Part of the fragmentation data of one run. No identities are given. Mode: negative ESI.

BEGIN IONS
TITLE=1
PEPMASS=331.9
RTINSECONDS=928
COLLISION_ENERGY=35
314.3 2
312.3 2
287.6 1
285.9 100
239.9 11
236.0 2
161.9 1
161.0 1
END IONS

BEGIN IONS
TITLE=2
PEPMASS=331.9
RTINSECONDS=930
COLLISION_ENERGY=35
331.8 3
314.0 3
304.0 5
302.6 1
285.9 100
240.0 9
END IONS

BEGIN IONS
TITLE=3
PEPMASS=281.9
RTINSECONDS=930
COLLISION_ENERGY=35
264.1 1
253.7 2
245.8 5
238.1 3
236.0 100
194.0 2
END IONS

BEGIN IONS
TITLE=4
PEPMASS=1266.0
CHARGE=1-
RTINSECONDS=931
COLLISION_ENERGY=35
1106.2 100
1006.1 39
END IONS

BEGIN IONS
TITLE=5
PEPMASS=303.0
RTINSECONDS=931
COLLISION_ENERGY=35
284.9 7
268.0 1
258.8 4
256.9 100
234.6 1
230.9 1
229.3 1
207.0 3
END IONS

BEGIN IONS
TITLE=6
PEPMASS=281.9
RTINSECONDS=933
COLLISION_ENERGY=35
263.9 4
253.8 2
244.1 1
238.0 7
236.0 100
END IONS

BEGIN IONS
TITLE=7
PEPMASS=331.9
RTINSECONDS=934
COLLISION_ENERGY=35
317.0 3
314.1 6
311.8 3
303.3 3
286.5 5
285.9 100
239.8 13
236.0 4
234.9 2
160.8 2
END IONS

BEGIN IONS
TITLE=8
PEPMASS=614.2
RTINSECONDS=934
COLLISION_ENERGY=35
611.9 13
605.1 34
599.1 40
595.7 44
580.6 100
569.8 21
526.0 12
END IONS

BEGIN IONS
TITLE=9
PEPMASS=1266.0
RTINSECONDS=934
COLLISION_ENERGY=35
1106.2 45
1006.0 48
906.3 100
END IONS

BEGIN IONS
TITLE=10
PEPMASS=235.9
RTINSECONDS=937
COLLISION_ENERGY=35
221.0 28
219.1 2
218.0 5
217.1 1
207.0 1
191.9 67
190.0 3
165.2 1
147.9 3
145.9 100
END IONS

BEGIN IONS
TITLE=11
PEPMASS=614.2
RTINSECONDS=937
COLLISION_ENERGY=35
595.7 100
585.8 32
570.9 18
568.1 42
330.1 3
END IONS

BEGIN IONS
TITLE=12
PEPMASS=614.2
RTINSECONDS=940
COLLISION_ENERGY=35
614.4 15
607.2 21
605.3 8
604.6 100
596.3 12
570.9 7
569.1 25
567.8 58
551.8 7
523.7 6
512.8 9
429.0 5
348.4 8
330.0 30
END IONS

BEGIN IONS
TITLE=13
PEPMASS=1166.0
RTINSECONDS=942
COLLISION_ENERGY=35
1134.0 38
1113.9 100
1006.1 45
END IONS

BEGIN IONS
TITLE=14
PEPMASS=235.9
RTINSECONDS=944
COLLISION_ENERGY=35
221.0 28
207.2 2
199.9 2
191.8 36
190.1 5
174.0 3
147.9 6
145.8 100
137.1 1
101.9 1
END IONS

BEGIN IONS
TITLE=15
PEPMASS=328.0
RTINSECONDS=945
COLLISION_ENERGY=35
318.7 2
310.0 3
301.1 1
300.2 5
285.1 3
283.8 4
282.0 100
259.7 2
249.3 2
236.0 17
232.0 6
213.2 1
184.9 1
END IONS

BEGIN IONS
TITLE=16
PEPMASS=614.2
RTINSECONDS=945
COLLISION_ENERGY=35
604.2 100
595.9 39
591.3 16
END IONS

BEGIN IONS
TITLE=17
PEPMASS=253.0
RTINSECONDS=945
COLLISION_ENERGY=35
234.9 1
224.3 1
208.9 3
207.0 100
163.0 1
END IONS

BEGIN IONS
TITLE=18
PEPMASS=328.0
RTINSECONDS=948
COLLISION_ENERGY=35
310.1 4
283.9 9
281.9 100
266.2 2
249.3 2
236.0 19
227.1 2
END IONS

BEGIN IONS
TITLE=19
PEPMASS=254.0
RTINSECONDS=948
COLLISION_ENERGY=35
239.1 2
236.0 41
226.0 4
217.8 48
212.3 3
210.0 8
208.1 100
207.3 25
191.3 5
190.0 1
105.0 2
96.9 1
END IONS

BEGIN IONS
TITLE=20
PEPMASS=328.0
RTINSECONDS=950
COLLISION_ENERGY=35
310.0 7
308.0 6
298.7 2
285.3 1
283.9 21
281.9 100
265.1 2
255.9 3
236.0 21
232.2 1
197.9 2
180.7 5
145.2 3
END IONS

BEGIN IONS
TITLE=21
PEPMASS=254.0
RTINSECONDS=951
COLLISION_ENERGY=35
236.1 81
233.1 3
217.8 43
216.1 3
210.4 7
208.1 100
207.1 37
164.0 4
END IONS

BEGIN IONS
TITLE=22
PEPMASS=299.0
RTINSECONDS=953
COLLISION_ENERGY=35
254.9 2
253.0 100
END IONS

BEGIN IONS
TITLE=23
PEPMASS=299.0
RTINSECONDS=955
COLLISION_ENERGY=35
280.9 2
271.2 2
254.9 3
253.1 100
207.1 1
END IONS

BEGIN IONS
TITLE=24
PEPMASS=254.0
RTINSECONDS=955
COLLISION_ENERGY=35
238.8 10
236.1 39
226.0 1
224.0 3
217.9 31
215.9 7
210.1 18
208.1 100
207.2 28
171.2 5
160.2 1
140.0 3
END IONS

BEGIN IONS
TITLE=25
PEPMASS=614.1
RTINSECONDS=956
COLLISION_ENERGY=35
599.4 48
598.0 19
596.0 100
595.2 15
593.6 16
527.2 25
466.8 66
END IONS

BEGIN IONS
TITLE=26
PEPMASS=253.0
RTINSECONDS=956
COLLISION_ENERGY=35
235.0 1
225.0 2
209.0 4
207.1 100
END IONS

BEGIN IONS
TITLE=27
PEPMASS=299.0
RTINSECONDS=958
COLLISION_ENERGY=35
280.9 3
254.9 2
253.0 100
152.6 1
END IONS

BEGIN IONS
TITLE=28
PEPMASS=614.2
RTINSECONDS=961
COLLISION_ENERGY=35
597.2 65
595.9 63
583.8 32
548.3 17
547.0 100
467.8 21
END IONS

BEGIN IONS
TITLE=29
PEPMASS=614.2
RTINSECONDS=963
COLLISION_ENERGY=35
609.2 34
605.9 62
605.2 100
599.3 48
596.8 28
596.0 89
570.9 7
569.7 54
357.2 9
END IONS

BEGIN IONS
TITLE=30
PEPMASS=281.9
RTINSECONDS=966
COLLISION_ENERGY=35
263.9 5
254.0 2
246.1 4
237.7 3
236.0 100
END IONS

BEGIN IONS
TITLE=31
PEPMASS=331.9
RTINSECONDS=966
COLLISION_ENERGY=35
312.2 3
303.8 8
285.9 100
259.9 5
240.2 2
239.4 4
236.0 1
216.0 2
END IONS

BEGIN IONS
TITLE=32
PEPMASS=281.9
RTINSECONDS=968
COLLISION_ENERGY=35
266.8 1
263.9 8
253.5 1
245.9 2
238.1 1
236.0 100
END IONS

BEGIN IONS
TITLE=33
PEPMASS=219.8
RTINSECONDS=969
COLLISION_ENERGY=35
220.1 4
204.9 38
203.0 5
201.8 100
190.0 4
175.8 48
173.9 4
173.1 10
145.9 8
92.8 2
END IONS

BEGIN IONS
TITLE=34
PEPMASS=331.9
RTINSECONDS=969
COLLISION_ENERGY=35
314.2 6
308.9 7
306.0 2
303.6 10
302.2 1
296.3 2
293.9 2
287.5 3
286.0 100
248.0 2
239.9 6
224.0 7
END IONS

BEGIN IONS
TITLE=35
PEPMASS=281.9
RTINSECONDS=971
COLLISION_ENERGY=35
264.1 1
253.9 2
245.9 2
238.0 3
236.0 100
228.2 2
END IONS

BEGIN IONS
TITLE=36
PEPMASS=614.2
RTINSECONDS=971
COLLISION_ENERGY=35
605.0 59
595.8 100
590.8 31
585.4 58
576.0 77
568.7 14
567.7 51
467.6 12
END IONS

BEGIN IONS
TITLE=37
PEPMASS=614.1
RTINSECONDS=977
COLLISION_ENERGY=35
596.7 68
590.7 100
577.7 3
570.1 8
568.0 15
546.8 13
523.9 19
462.4 21
END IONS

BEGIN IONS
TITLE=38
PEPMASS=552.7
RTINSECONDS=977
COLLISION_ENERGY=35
552.9 6
543.6 100
535.2 24
534.5 39
523.4 91
506.5 22
468.2 24
END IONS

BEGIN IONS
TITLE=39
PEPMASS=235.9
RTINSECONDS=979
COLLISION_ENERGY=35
221.0 17
220.4 2
217.8 2
191.9 48
190.4 2
147.8 6
145.9 100
END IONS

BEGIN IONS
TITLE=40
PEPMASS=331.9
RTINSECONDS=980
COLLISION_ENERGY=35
322.9 2
314.0 6
303.9 3
302.3 2
295.9 2
288.8 2
285.9 100
272.3 2
269.6 2
246.4 2
244.1 1
240.0 9
235.7 2
218.0 2
215.7 2
195.9 1
END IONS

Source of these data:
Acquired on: LTQ-FT (Thermo Fisher Scientific)
Sample: a blank or control run
Title: LC-MS analysis of parsley
Accession: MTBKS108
